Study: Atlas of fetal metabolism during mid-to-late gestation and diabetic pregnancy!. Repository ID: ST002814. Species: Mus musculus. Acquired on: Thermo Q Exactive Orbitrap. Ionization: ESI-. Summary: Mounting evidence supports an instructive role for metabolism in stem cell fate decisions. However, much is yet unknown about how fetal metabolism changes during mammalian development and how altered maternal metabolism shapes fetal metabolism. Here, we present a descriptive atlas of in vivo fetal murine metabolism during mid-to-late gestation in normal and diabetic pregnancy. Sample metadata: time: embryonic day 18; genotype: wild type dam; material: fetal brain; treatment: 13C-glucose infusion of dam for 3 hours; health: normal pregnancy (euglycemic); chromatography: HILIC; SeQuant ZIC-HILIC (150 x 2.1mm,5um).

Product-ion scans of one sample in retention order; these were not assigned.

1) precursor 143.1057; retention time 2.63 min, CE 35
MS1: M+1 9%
strong (>30%): 100.0206 143.1056
medium (5-30%): 73.0099 99.0431
weak (<5%): 74.0228 78.9982 97.0633 98.0224 99.0802 99.9240

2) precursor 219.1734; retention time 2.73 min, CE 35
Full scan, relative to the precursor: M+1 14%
strong (>30%): 219.1736
weak (<5%): 219.0892 219.1154 219.2091 219.2486

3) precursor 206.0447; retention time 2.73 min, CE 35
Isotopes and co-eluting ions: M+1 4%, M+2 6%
strong (>30%): 166.0523
medium (5-30%): 79.9553
weak (<5%): 80.9636 88.0024 165.9926 166.0319 166.1067

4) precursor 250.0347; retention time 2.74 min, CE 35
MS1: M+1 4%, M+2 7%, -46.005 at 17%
strong (>30%): 166.0523
weak (<5%): 79.9555 80.9634 137.0220 165.9904 166.1078

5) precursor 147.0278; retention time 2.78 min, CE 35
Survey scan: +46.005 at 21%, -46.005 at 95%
strong (>30%): 61.9867 85.0276 87.0068 120.0650 147.0273

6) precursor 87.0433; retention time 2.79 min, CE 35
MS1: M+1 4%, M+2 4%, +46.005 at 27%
strong (>30%): 87.0433
weak (<5%): 66.8870 72.8868

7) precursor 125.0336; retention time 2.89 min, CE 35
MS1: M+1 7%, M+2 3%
strong (>30%): 125.0337
medium (5-30%): 83.9898 89.0592
weak (<5%): 51.9862 74.9755 109.1117

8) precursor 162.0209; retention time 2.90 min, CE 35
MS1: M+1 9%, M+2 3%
strong (>30%): 84.0436
medium (5-30%): 59.0121 59.0670 96.9644

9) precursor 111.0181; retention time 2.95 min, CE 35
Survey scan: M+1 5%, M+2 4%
strong (>30%): 111.0182
medium (5-30%): 83.0121
weak (<5%): 82.5006 102.8172 104.3839

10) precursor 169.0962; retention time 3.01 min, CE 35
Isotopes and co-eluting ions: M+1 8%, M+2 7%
strong (>30%): 169.0961
medium (5-30%): 71.0121 125.0952 142.1216 150.9864
weak (<5%): 62.0063 68.0128 120.0452 129.0413 137.0106

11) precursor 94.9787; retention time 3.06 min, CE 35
strong (>30%): 76.9682 94.9787

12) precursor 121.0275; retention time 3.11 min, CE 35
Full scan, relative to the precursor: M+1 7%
strong (>30%): 121.0275
medium (5-30%): 93.0327
weak (<5%): 89.9317 108.0200 108.0784

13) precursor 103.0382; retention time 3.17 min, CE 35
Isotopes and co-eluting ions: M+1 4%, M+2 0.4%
strong (>30%): 57.0329 103.0381
medium (5-30%): 60.0074
weak (<5%): 56.9943 59.0121 59.0232 85.0277 89.0160 98.0729 101.0223

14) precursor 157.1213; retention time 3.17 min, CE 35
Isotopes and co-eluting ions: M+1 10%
strong (>30%): 157.1214
medium (5-30%): 90.9697 112.0384 113.0588
weak (<5%): 57.9532 78.0619 86.0590 95.9919 113.0953 114.0546

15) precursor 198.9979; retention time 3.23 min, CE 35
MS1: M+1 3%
strong (>30%): 128.9949
medium (5-30%): 58.9922 68.9940 146.9855
weak (<5%): 57.9741 87.0322 128.9564 141.0290 180.9420 181.1326

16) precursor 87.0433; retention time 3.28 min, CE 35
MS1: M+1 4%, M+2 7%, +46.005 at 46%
strong (>30%): 87.0433
weak (<5%): 72.6890

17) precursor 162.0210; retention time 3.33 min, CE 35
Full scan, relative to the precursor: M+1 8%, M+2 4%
strong (>30%): 84.0437 136.0053
medium (5-30%): 80.9631 88.0385 90.0452 96.9641

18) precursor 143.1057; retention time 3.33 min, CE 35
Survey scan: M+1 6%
strong (>30%): 143.1056
medium (5-30%): 73.0099 99.0433 100.0207 102.0538
weak (<5%): 78.9984 91.1278 100.0020 100.0384 100.0751

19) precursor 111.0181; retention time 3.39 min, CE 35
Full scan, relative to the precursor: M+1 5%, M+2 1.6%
strong (>30%): 111.0181
weak (<5%): 58.0850 61.0863 83.0120 98.9372

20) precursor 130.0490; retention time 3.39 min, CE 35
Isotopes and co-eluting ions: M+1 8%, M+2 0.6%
strong (>30%): 88.0386
medium (5-30%): 130.0489
weak (<5%): 85.0640 86.0229 87.0433 88.0171 88.0627 89.0419

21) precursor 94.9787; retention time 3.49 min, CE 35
strong (>30%): 76.9682 94.9787

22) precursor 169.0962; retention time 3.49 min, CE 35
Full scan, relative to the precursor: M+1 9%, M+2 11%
strong (>30%): 169.0961
medium (5-30%): 71.0123 81.9512 125.0952 142.1215 150.9872
weak (<5%): 93.9955 106.9343 151.0494

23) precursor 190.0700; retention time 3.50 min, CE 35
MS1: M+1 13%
strong (>30%): 102.0541 146.0439
medium (5-30%): 57.0329 58.0282 71.0120 74.0230 89.0227 112.0385 129.0172
weak (<5%): 190.0695

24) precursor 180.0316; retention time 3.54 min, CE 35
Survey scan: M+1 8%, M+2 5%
strong (>30%): 119.0483 135.0429 163.0380
medium (5-30%): 62.9624 72.9913 80.9633 90.8619 108.0433 151.0147 164.0413

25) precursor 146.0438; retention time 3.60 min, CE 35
strong (>30%): 57.0327 59.0122 73.9166 74.0228 85.0278 87.0071 102.0539 106.9417 146.0436

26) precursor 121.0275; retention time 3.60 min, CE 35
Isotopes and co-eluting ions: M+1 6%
strong (>30%): 121.0275
medium (5-30%): 79.9558 93.0328

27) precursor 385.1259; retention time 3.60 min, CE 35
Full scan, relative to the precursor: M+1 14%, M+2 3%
strong (>30%): 166.0159
weak (<5%): 79.9554 106.9789 165.9594 165.9861 166.0781

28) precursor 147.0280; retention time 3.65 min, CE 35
strong (>30%): 59.0121 83.0956 85.0276 87.0069 101.0586 147.0284
medium (5-30%): 68.0313

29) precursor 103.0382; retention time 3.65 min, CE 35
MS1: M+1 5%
strong (>30%): 57.0329 59.0122 103.0381
medium (5-30%): 60.0074
weak (<5%): 59.0487 60.0154 69.0882 85.0275 101.0222

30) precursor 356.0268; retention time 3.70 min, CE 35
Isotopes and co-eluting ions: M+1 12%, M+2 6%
strong (>30%): 166.0159
weak (<5%): 79.9553 106.9789 165.9930 166.0752

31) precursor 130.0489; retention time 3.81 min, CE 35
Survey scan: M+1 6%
strong (>30%): 88.0385
medium (5-30%): 58.0282 130.0489
weak (<5%): 86.0593 87.0432 88.0166 88.0586 89.0418

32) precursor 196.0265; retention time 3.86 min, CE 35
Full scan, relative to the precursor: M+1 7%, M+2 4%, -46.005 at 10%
strong (>30%): 124.0053 196.0264
medium (5-30%): 79.9554 106.9790 152.0004
weak (<5%): 75.8989 80.9632 88.0385

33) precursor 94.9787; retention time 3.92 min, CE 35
strong (>30%): 76.9682 94.9787

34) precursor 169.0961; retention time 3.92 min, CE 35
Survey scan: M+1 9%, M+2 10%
strong (>30%): 169.0960
medium (5-30%): 71.0122 81.9513 123.0543 125.0951 142.1216
weak (<5%): 59.9000 66.0332 83.8645 140.0697

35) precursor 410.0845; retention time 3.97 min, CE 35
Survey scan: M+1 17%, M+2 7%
strong (>30%): 166.0159
weak (<5%): 79.9553 106.9789 164.0695 165.9557 165.9929 166.0452 166.0684

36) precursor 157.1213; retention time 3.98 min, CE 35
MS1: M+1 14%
strong (>30%): 157.1214
medium (5-30%): 113.0589
weak (<5%): 90.9695 97.0641

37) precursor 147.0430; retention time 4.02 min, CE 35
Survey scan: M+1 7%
strong (>30%): 59.0122 70.0281 71.0120 85.0275 87.0069 101.0593 120.0643 129.0172 147.0445

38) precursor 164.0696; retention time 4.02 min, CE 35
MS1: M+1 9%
strong (>30%): 72.0073 147.0431 164.0696
weak (<5%): 91.0536 103.0530 119.0485 121.0274 146.9976 147.0949 148.0468

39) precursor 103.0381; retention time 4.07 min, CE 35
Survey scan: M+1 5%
strong (>30%): 73.0277
medium (5-30%): 59.0122 103.0381
weak (<5%): 57.0329 60.0073

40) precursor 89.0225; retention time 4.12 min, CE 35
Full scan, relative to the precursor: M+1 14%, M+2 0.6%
strong (>30%): 89.0226
weak (<5%): 71.0120 72.9915 87.0069

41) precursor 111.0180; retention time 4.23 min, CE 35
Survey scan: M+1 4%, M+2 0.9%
strong (>30%): 111.0181
weak (<5%): 83.0120

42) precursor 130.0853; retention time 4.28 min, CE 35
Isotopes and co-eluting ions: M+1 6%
strong (>30%): 130.0853
weak (<5%): 58.0281 88.0385

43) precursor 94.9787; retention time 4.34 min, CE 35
strong (>30%): 76.9682 94.9787

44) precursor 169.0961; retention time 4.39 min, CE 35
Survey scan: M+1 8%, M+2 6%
strong (>30%): 169.0962
medium (5-30%): 71.0119 79.9555 94.9789 125.0950 130.0853
weak (<5%): 81.9517 140.0705 142.1214 151.0055

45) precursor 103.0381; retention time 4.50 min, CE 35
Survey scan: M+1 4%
strong (>30%): 73.0277
medium (5-30%): 59.0122 59.0234 103.0381
weak (<5%): 57.0329 60.0074

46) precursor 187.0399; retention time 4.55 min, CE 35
strong (>30%): 115.0189 187.0396
medium (5-30%): 58.0282 125.0700 127.0494 145.0598 169.0593
weak (<5%): 116.0220 125.0948 128.0335

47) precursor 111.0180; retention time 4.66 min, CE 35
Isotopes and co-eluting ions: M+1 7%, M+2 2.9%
strong (>30%): 111.0181
medium (5-30%): 83.0119
weak (<5%): 71.0475 79.9487

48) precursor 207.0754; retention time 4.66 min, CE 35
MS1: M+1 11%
strong (>30%): 144.0434 146.0591
medium (5-30%): 72.0074 118.0646 128.0484 131.0356 167.0557 172.0385 190.0494
weak (<5%): 145.0465

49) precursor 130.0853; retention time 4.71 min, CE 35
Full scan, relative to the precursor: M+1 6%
strong (>30%): 130.0853
weak (<5%): 84.0800

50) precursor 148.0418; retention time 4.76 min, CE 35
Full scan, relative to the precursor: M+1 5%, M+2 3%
strong (>30%): 75.0070 100.0385 101.0420
medium (5-30%): 74.0230 107.8614

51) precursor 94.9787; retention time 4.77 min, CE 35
strong (>30%): 76.9682 94.9787

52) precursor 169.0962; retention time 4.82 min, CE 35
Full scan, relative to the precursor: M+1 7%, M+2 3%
strong (>30%): 169.0962
medium (5-30%): 71.0121 94.9789 125.0952
weak (<5%): 79.9553 82.0280 127.0492 130.0852 140.0700 142.1224

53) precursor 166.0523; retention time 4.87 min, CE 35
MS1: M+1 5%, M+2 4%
strong (>30%): 79.9555 166.0522
weak (<5%): 68.9940 79.9351 80.9633

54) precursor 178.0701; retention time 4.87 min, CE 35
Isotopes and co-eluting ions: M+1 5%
strong (>30%): 60.9914
medium (5-30%): 116.0697
weak (<5%): 59.9836

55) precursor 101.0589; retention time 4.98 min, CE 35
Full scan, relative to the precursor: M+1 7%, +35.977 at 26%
strong (>30%): 56.9941 60.9914 101.0589
weak (<5%): 58.0280 61.9863 65.0673 73.0276 99.0410

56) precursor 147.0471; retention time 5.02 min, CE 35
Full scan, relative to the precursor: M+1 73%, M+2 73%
strong (>30%): 74.0229 100.0384
medium (5-30%): 75.0263 85.0470 86.0503 87.0068 99.0263 117.0368 118.0400 147.0474

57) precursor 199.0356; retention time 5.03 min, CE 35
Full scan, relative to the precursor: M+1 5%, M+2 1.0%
strong (>30%): 62.9624 199.0355
medium (5-30%): 80.9728 128.9948
weak (<5%): 58.9922 68.9939 78.9570 146.9854

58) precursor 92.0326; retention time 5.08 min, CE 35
strong (>30%): 92.0326
weak (<5%): 73.0096 74.0222 86.1082 90.0171

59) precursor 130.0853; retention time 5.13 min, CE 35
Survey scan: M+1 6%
strong (>30%): 130.0853
weak (<5%): 68.0205 87.0428 88.0382 107.0367

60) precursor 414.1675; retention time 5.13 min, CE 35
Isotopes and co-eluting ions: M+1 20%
strong (>30%): 166.0523 203.0806
medium (5-30%): 116.0487 159.0909 196.0631 225.0630
weak (<5%): 72.0074 74.0231 142.0641 202.9987

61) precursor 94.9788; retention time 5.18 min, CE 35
strong (>30%): 76.9682 94.9787

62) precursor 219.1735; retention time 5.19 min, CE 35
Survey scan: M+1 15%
strong (>30%): 219.1736
weak (<5%): 131.0444

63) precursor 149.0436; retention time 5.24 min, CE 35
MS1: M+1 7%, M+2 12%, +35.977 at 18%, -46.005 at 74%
strong (>30%): 108.0184 136.0144
medium (5-30%): 106.9789

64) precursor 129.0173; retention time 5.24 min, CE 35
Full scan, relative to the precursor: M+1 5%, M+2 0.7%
strong (>30%): 57.0329 67.0172
medium (5-30%): 55.0173 58.9923 68.9941 83.0118 85.0276 129.0167
weak (<5%): 68.0205 71.0121

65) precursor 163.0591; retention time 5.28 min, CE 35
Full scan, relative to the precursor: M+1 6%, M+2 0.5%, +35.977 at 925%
strong (>30%): 71.0121 101.0224 113.0225 163.0591
medium (5-30%): 59.0122 73.0278 83.0120 85.0277 89.0225 131.0330

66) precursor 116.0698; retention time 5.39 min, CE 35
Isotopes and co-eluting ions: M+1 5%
strong (>30%): 116.0698
weak (<5%): 59.0122 60.9915 71.0120 72.9680 72.9912 73.0278 98.0226

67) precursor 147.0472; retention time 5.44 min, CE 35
strong (>30%): 57.0331 59.0122 71.0120 75.0069 85.0277 87.0068 129.0173
medium (5-30%): 67.0172 72.9915 89.0228

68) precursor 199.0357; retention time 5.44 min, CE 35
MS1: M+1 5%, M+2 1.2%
strong (>30%): 62.9624 199.0356
medium (5-30%): 80.9728 128.9949
weak (<5%): 58.9922 68.9939 78.9572

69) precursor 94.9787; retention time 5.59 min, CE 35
strong (>30%): 76.9682 94.9787

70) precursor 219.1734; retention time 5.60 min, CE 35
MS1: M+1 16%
strong (>30%): 219.1736
weak (<5%): 144.0435

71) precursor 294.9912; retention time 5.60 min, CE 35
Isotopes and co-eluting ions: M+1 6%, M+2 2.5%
strong (>30%): 111.0069 120.9751 138.9855 155.0136 232.9911
medium (5-30%): 83.0121 129.0180 144.9950 188.9848 189.0004

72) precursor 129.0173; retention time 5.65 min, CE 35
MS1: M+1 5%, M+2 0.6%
strong (>30%): 57.0329 67.0172
medium (5-30%): 58.9922 68.9940 83.0120 85.0276 129.0173
weak (<5%): 55.0171 68.9908 101.0225

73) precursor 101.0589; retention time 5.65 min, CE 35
strong (>30%): 56.9941 60.9914 101.0588
medium (5-30%): 73.0276
weak (<5%): 95.9693 99.0408

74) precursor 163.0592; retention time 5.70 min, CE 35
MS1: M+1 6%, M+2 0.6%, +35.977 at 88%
strong (>30%): 71.0121 101.0225 113.0225 163.0591
medium (5-30%): 59.0122 73.0276 83.0121 85.0277 89.0226 131.0329

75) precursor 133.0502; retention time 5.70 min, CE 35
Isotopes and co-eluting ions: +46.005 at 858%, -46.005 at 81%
strong (>30%): 133.0500
medium (5-30%): 52.8940 73.0275 74.0229 80.9633 94.0921 103.9183 122.9218

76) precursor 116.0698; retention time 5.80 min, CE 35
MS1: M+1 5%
strong (>30%): 116.0697
medium (5-30%): 59.0122
weak (<5%): 58.0043 60.9913 71.0120 72.9676 72.9912 73.0276 108.9295

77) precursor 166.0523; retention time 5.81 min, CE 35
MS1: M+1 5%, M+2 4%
strong (>30%): 79.9555 166.0523
weak (<5%): 68.9940 80.9634

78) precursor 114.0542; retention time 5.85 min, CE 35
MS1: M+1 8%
strong (>30%): 114.0541
weak (<5%): 66.0331 71.0119 86.0229

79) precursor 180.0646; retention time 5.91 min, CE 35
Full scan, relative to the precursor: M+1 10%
strong (>30%): 119.0483 163.0380 180.0646
medium (5-30%): 72.0073 93.0327
weak (<5%): 74.0230 106.0405 107.0481 162.0537 164.0414

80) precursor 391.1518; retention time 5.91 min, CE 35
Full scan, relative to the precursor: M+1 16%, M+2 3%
strong (>30%): 180.0646
medium (5-30%): 163.0381 166.0523 196.0628
weak (<5%): 72.0073 93.0327 119.0483 179.9971 180.0316 199.0359

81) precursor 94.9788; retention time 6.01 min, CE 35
strong (>30%): 76.9682 94.9787

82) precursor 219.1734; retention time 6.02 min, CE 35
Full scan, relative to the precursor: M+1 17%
strong (>30%): 219.1736
weak (<5%): 135.0279

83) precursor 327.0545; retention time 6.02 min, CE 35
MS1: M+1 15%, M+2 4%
strong (>30%): 135.0278
medium (5-30%): 75.0069
weak (<5%): 72.9912 117.0175 134.9843 135.0654

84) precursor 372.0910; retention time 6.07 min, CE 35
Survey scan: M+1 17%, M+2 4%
strong (>30%): 112.9861
medium (5-30%): 71.0121 83.0120 99.0068 111.0069 142.9964 180.0649
weak (<5%): 129.0174 173.0076 197.9564

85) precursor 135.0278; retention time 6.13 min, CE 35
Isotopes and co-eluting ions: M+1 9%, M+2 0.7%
strong (>30%): 75.0070 135.0279
medium (5-30%): 72.9914 117.0175
weak (<5%): 59.0122 71.0122 76.0104 89.0226

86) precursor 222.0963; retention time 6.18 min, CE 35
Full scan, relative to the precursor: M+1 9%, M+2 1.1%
strong (>30%): 60.9914 73.0277 101.0224
medium (5-30%): 57.0329 59.0122 59.9836 71.0121 83.0121 87.0068 130.0489

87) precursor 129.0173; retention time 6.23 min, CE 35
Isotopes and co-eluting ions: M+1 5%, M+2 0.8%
strong (>30%): 87.0433 88.0386 114.0176
medium (5-30%): 53.0824 57.0330 70.0280 72.9912 85.0277 86.0230 105.8552

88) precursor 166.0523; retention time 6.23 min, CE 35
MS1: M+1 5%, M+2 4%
strong (>30%): 79.9555 166.0523
medium (5-30%): 68.9940 124.0132
weak (<5%): 80.9633 96.0185 97.0025

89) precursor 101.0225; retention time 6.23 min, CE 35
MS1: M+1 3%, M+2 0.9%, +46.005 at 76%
strong (>30%): 56.9941 60.9914
medium (5-30%): 57.0330 71.0122 73.0277 101.0226
weak (<5%): 59.0121 79.0216 83.0120 99.0410

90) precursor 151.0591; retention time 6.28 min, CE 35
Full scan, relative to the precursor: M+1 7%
strong (>30%): 78.9573
medium (5-30%): 60.9939 72.9549 90.0255 102.0258 118.9959 122.0353 140.9200

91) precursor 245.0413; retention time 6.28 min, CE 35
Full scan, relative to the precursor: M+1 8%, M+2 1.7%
strong (>30%): 78.9572 152.9938 171.0043 245.0412
weak (<5%): 60.9915 96.9676 128.0331 129.1015 153.0181 153.0437

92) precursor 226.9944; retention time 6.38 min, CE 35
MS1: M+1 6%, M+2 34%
strong (>30%): 111.0069 112.9861
medium (5-30%): 71.0121 83.0120 85.0277 99.0069 129.0174 142.9965 173.0070
weak (<5%): 57.0330

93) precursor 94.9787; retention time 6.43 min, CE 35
strong (>30%): 76.9682 94.9787

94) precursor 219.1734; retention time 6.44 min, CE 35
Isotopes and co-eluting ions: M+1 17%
strong (>30%): 219.1736
weak (<5%): 60.9913

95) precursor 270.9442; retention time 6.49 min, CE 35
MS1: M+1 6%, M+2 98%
strong (>30%): 78.9170
weak (<5%): 78.9375 135.0282

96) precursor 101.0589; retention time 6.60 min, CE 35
strong (>30%): 56.9942 60.9914 101.0589
weak (<5%): 71.0120 73.0277 94.9186 99.0406

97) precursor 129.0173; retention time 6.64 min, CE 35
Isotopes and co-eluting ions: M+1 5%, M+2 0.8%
strong (>30%): 57.0330 58.9922 67.0172 68.9940 85.0277
medium (5-30%): 74.0231 83.0120 129.0173
weak (<5%): 71.0119

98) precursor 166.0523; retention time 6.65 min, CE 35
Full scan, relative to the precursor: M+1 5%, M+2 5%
strong (>30%): 79.9555 166.0523
medium (5-30%): 68.9940 124.0132
weak (<5%): 75.0069 76.0103 79.9766 80.9634 96.0186

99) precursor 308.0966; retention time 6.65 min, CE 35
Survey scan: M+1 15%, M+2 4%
strong (>30%): 87.0069
medium (5-30%): 98.0593 170.0438
weak (<5%): 59.0121 86.9843 96.9677 100.0384 101.0226 119.0334 126.0541

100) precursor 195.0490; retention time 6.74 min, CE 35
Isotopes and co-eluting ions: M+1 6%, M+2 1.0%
strong (>30%): 75.0069 195.0489
medium (5-30%): 59.0121 71.0121 85.0277 87.0069 89.0225 129.0173 160.8400 177.0384
